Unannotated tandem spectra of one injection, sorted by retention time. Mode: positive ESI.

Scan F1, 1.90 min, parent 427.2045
177.0542:100.0,
163.0385:30.9,
265.1432:28.5,
343.1670:18.0,
145.0284:13.9,
178.0569:9.9,
247.1326:8.0,
194.0818:6.5,
248.1203:5.6,
266.1488:5.3,
175.1119:5.1,
161.0973:5.1,
212.0924:4.8,
198.0913:4.8,
159.1169:4.7,
147.0804:4.7,
203.1169:4.4,
219.1410:4.4,
230.1082:4.3,
176.0720:4.3,
231.1114:4.3,
167.1199:4.1

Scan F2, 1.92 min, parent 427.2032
177.0556:100.0,
265.1458:34.7,
163.0394:23.8,
343.1646:18.5,
145.0282:17.9,
248.1162:13.1,
178.0578:12.2,
247.1349:11.8,
194.0805:9.0,
229.1222:8.6,
266.1478:8.3,
203.1064:7.6,
127.0374:7.5,
201.1251:6.4,
147.0789:5.9,
231.1115:5.9,
161.0962:5.7,
392.1365:5.5,
211.1195:5.5,
167.1222:5.3,
176.0744:5.2,
373.1742:5.1

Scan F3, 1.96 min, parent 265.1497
177.0551:100.0,
145.0287:80.5,
117.0341:21.4,
149.0602:18.8,
178.0589:7.5,
120.0799:6.6,
146.0308:5.6,
135.0805:4.4,
175.0767:4.3

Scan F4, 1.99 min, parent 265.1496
145.0282:100.0,
177.0543:98.8,
117.0336:24.0,
149.0598:22.1,
178.0589:10.1,
146.0312:8.4,
120.0806:6.6,
119.0867:5.4,
134.0361:4.9,
131.0842:4.9,
89.0389:4.2,
105.0695:4.2

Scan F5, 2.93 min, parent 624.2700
622.0286:100.0,
540.0058:9.5,
256.1291:6.5,
169.0975:5.6,
141.1019:5.5,
552.2300:4.6

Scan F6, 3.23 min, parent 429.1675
211.0873:100.0,
278.1056:63.7,
261.1046:34.4,
393.1449:28.3,
345.1240:27.6,
429.1718:26.2,
302.1253:24.8,
279.1115:19.3,
212.0912:18.7,
247.0869:13.7,
411.1546:11.3,
195.0918:9.6,
411.2018:8.7,
86.0958:8.1,
283.1084:7.6,
277.0983:7.0,
346.1295:6.8,
303.1293:6.5,
285.1231:6.5,
375.1347:6.0,
427.1620:5.9,
129.1026:5.8

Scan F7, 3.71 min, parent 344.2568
86.0974:100.0,
185.1669:86.3,
123.0453:33.4,
72.0820:26.3,
245.1898:22.4,
222.1135:22.1,
183.1144:21.5,
132.1021:17.0,
181.0522:15.5,
213.1620:13.3,
293.1890:12.2,
137.0971:11.6,
231.1736:8.3,
134.0983:8.2,
197.1305:6.3,
138.0966:5.9,
186.1714:5.6,
183.1494:5.5,
129.1041:4.9,
84.0461:4.8,
112.1131:4.2,
120.0811:4.1

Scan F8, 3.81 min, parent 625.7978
623.0355:100.0,
622.0342:65.9,
255.1470:31.3,
272.1733:19.3,
624.0389:18.7,
616.7912:16.9,
225.1251:16.4,
243.1354:14.5,
592.3879:13.5,
617.2923:11.6,
86.0977:10.0,
541.0112:9.4,
540.0103:8.9,
535.7657:7.8,
477.9952:6.4,
145.0502:5.8,
593.3950:5.2,
175.1206:5.0,
558.0209:4.7,
393.9748:4.5,
609.3780:4.3,
536.2677:4.2

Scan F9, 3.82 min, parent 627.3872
627.3875:100.0,
255.1474:17.3,
272.1735:11.0,
225.1254:9.5,
243.1352:8.5,
86.0975:7.0,
175.1203:3.4,
256.1504:3.0,
230.1508:2.3,
624.0388:2.2,
609.3804:2.2,
328.2256:1.9,
356.2199:1.9,
616.7882:1.8,
273.1766:1.7,
212.1413:1.7,
368.2326:1.5,
140.0829:1.3,
158.0936:1.3,
226.1279:1.3,
197.1291:1.3,
430.3336:1.2

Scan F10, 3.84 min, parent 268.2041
124.0880:100.0,
250.1936:84.1,
125.0720:79.5,
142.0981:60.3,
81.0457:47.9,
107.0614:33.4,
95.0613:28.5,
251.1954:11.3,
268.2043:6.5,
126.0743:6.0,
143.0984:4.1

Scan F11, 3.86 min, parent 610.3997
592.3881:100.0,
593.3914:33.2,
590.3734:10.0,
303.0522:8.8,
128.0719:7.8,
594.3948:6.2,
227.1787:6.2,
273.2238:5.5,
199.1817:5.1,
86.0974:5.0,
129.1042:4.9,
318.1576:4.0

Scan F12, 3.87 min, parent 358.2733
86.0979:100.0,
199.1819:36.9,
245.1882:10.3,
227.1786:7.1,
120.0818:6.3,
87.1012:4.9,
299.1047:4.9

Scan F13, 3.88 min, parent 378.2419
120.0817:100.0,
86.0973:38.3,
185.1668:33.3,
166.0882:18.9,
176.1063:15.4,
217.1370:13.0,
72.0826:12.0,
221.1318:12.0,
265.1582:10.1,
172.1184:8.6,
219.1492:7.3,
253.1653:7.2,
70.0670:7.0,
186.1729:7.0,
84.0808:6.9,
279.1707:6.8,
110.0727:6.5,
327.1495:6.5,
213.1630:6.3,
136.0781:6.2,
129.1054:5.8,
121.0852:5.8

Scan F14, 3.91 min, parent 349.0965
271.0619:100.0,
120.0815:36.5,
243.0667:22.1,
301.0704:13.2,
272.0690:11.4,
273.0782:6.1,
244.0708:5.3,
129.1000:5.0,
136.0777:4.8,
141.0689:4.5,
172.0511:4.3,
132.1053:4.3

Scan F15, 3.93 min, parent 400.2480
238.1935:100.0,
112.0879:29.6,
95.0617:20.8,
239.1968:13.0,
120.0817:11.2,
207.1157:6.0,
400.2476:5.5,
220.1808:4.7

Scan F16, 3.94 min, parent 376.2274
120.0821:100.0,
263.1397:16.6,
219.1515:14.4,
86.0972:9.8,
217.1376:9.7,
172.1160:9.5,
279.1727:7.5,
169.1344:7.3

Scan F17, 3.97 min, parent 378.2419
185.1670:100.0,
86.0978:70.6,
120.0822:60.3,
166.0880:29.0,
213.1593:12.3,
279.1721:12.3,
72.0814:10.5,
186.1730:7.0,
229.1584:6.6,
265.1586:6.5,
121.0845:5.6,
129.1003:5.6,
110.0691:5.1,
136.0727:4.9,
84.0822:4.5,
218.1185:4.0

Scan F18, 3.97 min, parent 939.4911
719.3398:100.0,
328.2261:97.8,
719.8408:73.7,
215.1407:65.3,
720.3428:31.6,
939.4918:30.6,
441.3120:25.1,
329.2314:22.9,
187.1474:20.7,
303.0504:13.8,
718.3465:11.6,
776.3799:11.0,
720.8425:10.9,
775.8858:10.8,
216.1449:9.0,
750.3373:8.1,
776.8837:7.7,
605.2607:7.5,
442.3176:6.8,
227.1779:6.6,
213.1282:5.9,
86.0979:5.4

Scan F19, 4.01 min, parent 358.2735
86.0972:100.0,
199.1824:54.6,
299.1046:27.5,
327.1012:20.5,
281.0968:10.2,
245.1892:10.0,
251.0870:8.9,
328.1006:8.9,
309.0920:8.1,
200.1848:7.3,
235.0898:5.8,
263.0842:5.4,
69.0705:5.3,
197.1287:5.1,
222.0805:4.6,
291.0858:4.6,
87.1010:4.3

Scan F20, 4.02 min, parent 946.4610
944.9547:100.0,
718.3470:37.9,
946.4603:27.8,
605.2639:22.0,
534.2270:18.6,
690.3487:15.0,
750.3341:14.9,
169.0987:13.5,
719.3508:12.1,
213.1241:11.3,
256.1352:10.9,
606.2691:10.7,
647.3073:7.6,
403.2066:7.5,
700.3359:7.1,
375.2076:6.9,
141.1031:6.7,
691.3578:6.5,
477.2321:6.1,
751.3361:6.0,
419.1986:5.7,
720.3472:5.4

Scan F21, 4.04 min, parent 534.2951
527.7669:100.0,
414.3402:78.4,
528.2684:40.9,
415.3430:26.0,
145.0502:19.0,
112.0768:15.5,
528.7737:10.6,
163.0618:9.0,
127.0403:8.3,
85.0291:8.0,
115.0399:6.9,
133.0502:6.8,
97.0294:6.5,
255.2131:4.0

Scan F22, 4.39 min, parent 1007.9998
1008.0004:100.0,
415.2344:30.5,
211.1443:13.3,
325.1869:8.8,
183.1494:8.6,
416.2374:7.4,
212.1030:6.1,
535.3237:4.2,
950.9565:4.2,
905.4547:4.2,
905.9559:4.1,
845.4097:3.8,
951.4600:3.8,
422.2406:3.5,
546.2741:3.4,
318.1816:3.3,
845.9122:2.7,
906.4561:2.4,
951.9607:2.4,
205.0977:2.3,
998.9916:2.1,
800.3863:2.1

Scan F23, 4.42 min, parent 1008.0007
1008.0007:100.0,
415.2340:37.9,
211.1443:17.8,
183.1493:11.8,
325.1873:10.6,
416.2379:9.3,
212.1027:8.8,
535.3233:5.7,
905.4548:5.2,
422.2403:4.9,
318.1811:4.6,
905.9562:4.5,
951.4567:4.5,
546.2750:4.4,
950.9575:4.3,
845.4092:3.7,
845.9109:3.2,
205.0975:3.0,
906.4587:2.5,
507.3296:2.4,
800.3851:2.3,
998.9932:2.3

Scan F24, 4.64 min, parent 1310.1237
1310.1235:100.0,
415.2344:20.7,
718.3401:19.7,
605.2562:10.7,
719.3432:7.4,
690.3453:7.0,
416.2372:5.0,
211.1444:4.5,
534.2192:3.7,
929.4358:3.5,
700.3304:3.4,
606.2608:3.3,
1103.0103:3.2,
546.2745:3.2,
1102.5109:3.1,
691.3481:2.6,
1208.0798:2.6,
1207.5775:2.5,
647.3049:2.5,
183.1496:2.1,
1208.5800:2.0,
587.2461:2.0

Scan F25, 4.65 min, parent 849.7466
188.0708:100.0,
415.2335:99.4,
718.3407:74.0,
183.1495:69.5,
205.0973:66.1,
211.1439:48.6,
605.2608:31.8,
719.3438:27.4,
212.1023:27.3,
534.2213:25.9,
416.2389:25.8,
318.1804:21.7,
159.0910:18.6,
690.3443:18.6,
465.2230:15.8,
647.2993:15.4,
700.3325:14.3,
146.0605:13.6,
513.7502:12.7,
169.0966:12.7,
70.0661:11.8,
720.3423:11.6

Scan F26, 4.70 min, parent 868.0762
188.0702:100.0,
415.2343:88.9,
183.1484:68.2,
205.0977:67.9,
211.1436:49.3,
159.0942:26.1,
718.3378:25.2,
318.1802:20.8,
141.1040:15.6,
212.1039:15.1,
416.2356:14.8,
605.2594:14.6,
129.1014:14.4,
504.7453:13.6,
456.2153:13.5,
189.0724:13.0,
187.1097:12.7,
212.1463:11.9,
719.3495:11.7,
700.3290:11.7,
84.0839:10.9,
399.2008:10.8

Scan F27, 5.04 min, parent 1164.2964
415.2339:100.0,
211.1440:32.9,
1158.5251:32.1,
183.1494:27.5,
416.2362:23.8,
534.2178:20.4,
136.0753:20.4,
205.0962:19.8,
1159.5270:19.4,
733.3301:18.1,
212.1034:18.0,
188.0713:17.2,
876.4058:12.2,
950.9577:12.2,
947.4494:11.7,
951.4597:11.3,
318.1820:11.1,
896.3936:11.0,
1059.4493:10.8,
547.2531:10.4,
647.3022:9.7,
662.2938:9.5

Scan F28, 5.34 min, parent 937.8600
136.0749:100.0,
930.5106:74.6,
169.1332:71.2,
231.1695:62.6,
197.1283:61.6,
675.8442:54.5,
292.1318:51.9,
441.3074:50.8,
817.4310:49.9,
258.1087:49.5,
676.3454:46.0,
730.9537:44.0,
211.1434:40.2,
86.0973:37.4,
931.5108:36.0,
421.1737:34.9,
547.2913:34.2,
310.2123:30.5,
704.3400:30.4,
183.1503:30.1,
358.1785:27.3,
731.4526:27.3

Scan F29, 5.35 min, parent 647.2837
376.1662:100.0,
309.0857:30.1,
377.1682:25.8,
404.1591:15.3,
291.0785:7.8,
532.2177:7.0,
281.0934:6.7,
226.1179:5.5,
227.1016:5.4,
310.0904:5.3

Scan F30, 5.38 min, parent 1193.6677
698.3867:100.0,
583.3228:80.3,
455.2653:40.6,
699.3895:38.8,
1032.6099:37.5,
340.1614:29.4,
584.3234:29.1,
1033.6144:24.1,
342.1821:22.7,
227.1048:22.4,
638.3500:22.1,
226.1186:21.3,
925.0095:21.1,
924.5015:19.5,
244.1296:16.3,
472.2921:14.2,
620.3439:13.8,
925.5057:13.0,
409.2448:12.5,
453.2432:12.5,
864.4584:11.9,
984.5560:11.7

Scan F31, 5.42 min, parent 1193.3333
698.3839:100.0,
583.3206:85.2,
699.3888:51.0,
1032.6130:48.6,
455.2636:42.6,
584.3248:40.4,
340.1611:35.7,
638.3541:31.2,
227.1017:26.9,
226.1191:26.4,
1033.6023:26.4,
924.5049:22.4,
700.3951:22.0,
620.3517:19.6,
456.2748:18.8,
116.0715:17.9,
409.2432:17.8,
453.2500:17.6,
1034.6055:17.6,
925.0115:17.0,
342.1820:16.6,
296.1999:16.2

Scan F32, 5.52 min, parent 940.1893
231.1699:100.0,
136.0750:80.2,
940.1853:67.5,
914.5166:59.3,
339.2028:58.4,
667.8447:49.3,
801.4301:48.9,
211.1438:48.4,
292.1292:46.9,
197.1281:46.5,
441.3061:46.5,
541.2806:46.4,
169.1332:43.9,
86.0963:42.4,
342.1833:40.9,
730.9499:39.2,
470.2430:37.5,
183.1480:36.8,
229.1010:35.4,
410.2403:34.4,
668.3452:34.2,
258.1099:32.3

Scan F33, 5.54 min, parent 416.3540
416.3528:100.0,
398.3421:24.4,
161.1343:17.1,
273.2237:16.1,
255.2078:14.0,
399.3408:7.1,
162.1353:6.7,
274.2253:6.5,
147.1187:5.3,
387.2047:4.6

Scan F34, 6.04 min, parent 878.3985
308.1263:100.0,
309.1296:18.3,
326.1368:14.6

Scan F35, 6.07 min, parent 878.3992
308.1262:100.0,
309.1296:17.5,
326.1369:11.7

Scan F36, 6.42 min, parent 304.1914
302.3065:100.0,
284.2963:23.7,
135.0462:7.3,
285.2990:7.0

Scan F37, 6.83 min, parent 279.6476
184.0731:100.0,
104.1073:42.8,
198.9691:31.9,
216.9794:30.2,
124.9996:26.4,
136.9309:25.6,
154.9433:22.5,
112.9909:22.2,
180.9578:20.7,
131.0007:20.1,
172.9519:18.2,
190.9632:12.5,
86.0972:11.1,
149.0125:10.7,
228.9775:10.2,
162.9484:9.8,
139.0288:9.8,
118.9219:7.0,
240.0995:6.1,
244.0264:5.9,
258.0430:5.4,
148.0364:5.3

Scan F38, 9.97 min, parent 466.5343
466.5338:100.0

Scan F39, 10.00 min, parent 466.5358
466.5342:100.0,
242.2849:4.4

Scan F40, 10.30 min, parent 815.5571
815.5602:100.0,
184.0744:61.8,
284.8177:5.8,
505.3366:4.8,
337.1046:4.3,
679.4647:4.3,
563.3746:4.1,
233.1706:3.6,
447.2966:3.5,
185.0757:3.1,
795.5358:2.9,
175.1315:2.8,
186.1234:2.6,
389.2617:2.5,
621.4183:2.5

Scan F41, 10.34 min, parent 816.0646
816.0595:100.0,
184.0744:57.9,
814.5544:17.8,
447.2926:5.8,
117.0907:5.5,
389.2503:4.6,
284.8143:4.6,
505.3412:4.3,
563.3858:4.2,
185.0781:3.7,
621.4042:3.5,
737.4958:3.2

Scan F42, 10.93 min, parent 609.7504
609.7468:100.0,
203.0538:11.0,
447.3033:5.9,
389.2492:5.4,
467.3090:4.9

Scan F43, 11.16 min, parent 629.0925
629.0958:100.0,
447.2921:5.7,
389.2480:5.0,
409.2596:4.1,
563.3861:3.8,
505.3377:3.7,
371.2411:3.6,
380.2462:3.6,
496.8353:3.2,
331.2110:3.1,
438.2992:3.1

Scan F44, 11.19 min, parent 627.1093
624.0329:100.0,
623.0358:15.4,
380.2467:14.4,
624.3872:13.2,
447.2952:10.6,
409.2748:9.4,
438.2847:8.9,
625.0250:8.9,
525.3464:8.4,
621.4117:8.0,
619.4049:7.9

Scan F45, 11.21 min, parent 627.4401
624.0371:100.0,
625.0364:38.5,
621.4169:21.5,
625.4001:19.2,
447.2895:16.9,
542.0074:16.9,
624.3929:15.7,
496.3298:14.5,
389.2567:13.1,
467.8114:13.1,
379.2542:13.0,
563.3757:12.2

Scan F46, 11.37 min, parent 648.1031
648.1074:100.0,
438.2911:4.9,
447.2883:4.9,
409.7725:4.4,
380.2522:4.3,
563.3708:3.8,
505.3300:3.7

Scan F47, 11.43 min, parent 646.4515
389.2513:100.0,
203.0527:65.2,
505.3303:64.3,
409.2682:61.8,
467.3109:60.4,
621.4202:48.3,
496.3293:46.4,
438.2832:43.0,
447.2992:42.0,
380.7518:38.2,
503.3217:38.2,
563.3625:37.7

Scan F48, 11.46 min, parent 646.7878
447.2895:100.0,
563.3798:84.1,
467.3106:80.4,
632.7373:79.7,
505.3377:77.5,
621.4155:76.1,
632.4175:71.0,
389.2651:67.4,
496.8283:64.5,
438.2919:60.9,
632.0786:60.9

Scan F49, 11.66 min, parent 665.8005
651.4449:100.0,
563.3842:76.9,
621.4136:64.4,
533.3297:63.8,
87.0450:62.5,
539.3526:51.9,
409.7672:50.0,
495.2849:48.8

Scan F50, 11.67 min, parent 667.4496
667.4479:100.0,
651.7791:10.1,
651.4340:6.2,
409.2679:5.6,
438.2841:5.3,
452.2897:5.2,
380.2467:4.7,
481.2963:4.7,
563.3733:4.6,
447.2838:4.1,
496.3466:4.0,
467.3080:3.8,
505.3425:3.8,
423.2642:3.2,
621.4161:3.1,
417.2468:3.0,
409.7699:3.0,
175.1363:2.7

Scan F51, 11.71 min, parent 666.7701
666.7711:100.0,
447.3003:8.0,
505.3339:8.0,
563.3735:7.9,
533.3245:7.4,
621.4271:7.0,
452.2820:6.3,
496.3307:6.3,
380.7418:6.2,
651.4358:5.9,
438.3005:5.4,
510.3275:5.4,
394.2525:5.3,
175.1342:5.0,
389.2553:4.8,
467.3070:4.8

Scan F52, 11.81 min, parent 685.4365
685.4362:100.0,
685.2411:0.5

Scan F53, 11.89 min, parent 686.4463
686.4495:100.0,
671.4457:6.0,
671.1133:4.0,
394.2475:3.0,
510.3244:3.0,
481.3036:2.8,
452.2823:2.8

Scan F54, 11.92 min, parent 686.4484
686.4486:100.0,
671.4539:5.4,
671.1228:4.2,
683.4315:4.1,
670.7852:3.5,
475.2930:3.3,
591.3732:3.2,
510.3298:3.1,
510.8388:3.0,
389.2477:3.0,
87.0447:2.9,
533.3231:2.8,
476.2900:2.7,
417.2469:2.7,
592.3736:2.6

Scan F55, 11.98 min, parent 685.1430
559.5130:100.0,
467.3072:77.4,
683.4431:73.2,
496.3259:64.5,
560.5317:62.8,
423.2665:55.8,
679.4568:48.8,
389.2549:48.3

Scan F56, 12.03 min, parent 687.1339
687.1320:100.0,
685.4325:34.9,
505.3310:4.3,
438.2846:4.0,
380.2486:3.9,
409.2684:3.7,
496.3295:3.3,
670.7773:2.7,
380.7466:2.6,
679.4579:2.6,
175.1271:2.5,
176.0664:2.5,
423.2670:2.4

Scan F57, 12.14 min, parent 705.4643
705.4628:100.0,
417.2471:6.5,
687.1318:6.1,
510.8277:5.5,
649.4111:5.3,
423.2674:5.1,
568.3702:4.9,
533.3317:4.6

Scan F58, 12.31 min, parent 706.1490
706.1454:100.0,
583.3892:5.6,
563.3806:4.9,
467.8065:4.8,
554.3710:4.8,
505.3361:4.7

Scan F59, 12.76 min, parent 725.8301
725.8305:100.0,
685.4326:20.9,
679.4661:6.3,
409.2564:6.1,
686.4548:5.7

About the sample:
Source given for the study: food metagenome
Mass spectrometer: maXis
Study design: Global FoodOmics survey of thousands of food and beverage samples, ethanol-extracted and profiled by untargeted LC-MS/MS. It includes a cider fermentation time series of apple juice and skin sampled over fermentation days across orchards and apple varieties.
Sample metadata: method: C18 reverse phase, positive ESI, maXis Impact HD; material: food; extract: ethanol-water
Data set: GFOP - Food - Plate1-26;28
Accession: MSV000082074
